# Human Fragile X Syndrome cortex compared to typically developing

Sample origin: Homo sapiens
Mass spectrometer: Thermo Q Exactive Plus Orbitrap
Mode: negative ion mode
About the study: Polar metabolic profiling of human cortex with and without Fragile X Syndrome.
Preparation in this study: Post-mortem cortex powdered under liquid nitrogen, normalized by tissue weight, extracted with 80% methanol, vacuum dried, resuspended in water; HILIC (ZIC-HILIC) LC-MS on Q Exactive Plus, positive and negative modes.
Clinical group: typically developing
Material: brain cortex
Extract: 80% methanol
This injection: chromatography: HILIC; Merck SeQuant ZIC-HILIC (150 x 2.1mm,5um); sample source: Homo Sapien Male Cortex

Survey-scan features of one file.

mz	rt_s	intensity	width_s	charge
112.050	137	1.4e6	6	-
203.001	137	1.2e6	14	1
172.991	143	3.3e7	16	1
93.033	143	2.9e6	29	1
166.053	144	7.6e5	42	-
157.122	146	8.7e5	62	-
106.040	147	2.6e6	17	-
109.040	147	5.4e5	22	-
150.055	149	7.2e5	17	1
106.040	163	2.8e6	13	1
107.035	163	9.3e5	14	-
132.056	163	6.5e5	9	1
83.024	163	5.8e5	16	-
188.986	170	7.7e5	12	1
191.057	176	6.0e5	51	-
178.050	176	5.9e5	40	1
190.054	181	7.4e6	51	-
263.104	182	3.3e6	60	1
121.040	182	1.9e6	20	1
94.979	183	1.0e6	25	-
121.028	183	5.5e5	40	1
117.055	191	1.7e6	39	1
107.035	191	6.5e5	14	1
201.124	195	1.2e6	69	-
107.035	202	6.8e5	6	-
230.013	204	5.3e6	19	-
172.991	215	5.6e5	7	-
231.135	217	1.4e6	65	1
106.040	224	2.3e6	6	1
107.035	224	8.7e5	17	-
111.019	224	7.1e5	7	-
83.024	225	5.9e5	6	-
109.040	225	4.9e5	7	-
102.055	227	6.0e5	91	-
192.033	228	8.1e5	39	1
177.022	228	5.6e5	27	-
103.039	230	5.0e5	4	-
106.040	233	2.2e6	35	-
246.008	239	8.6e5	17	1
111.019	240	3.5e6	16	1
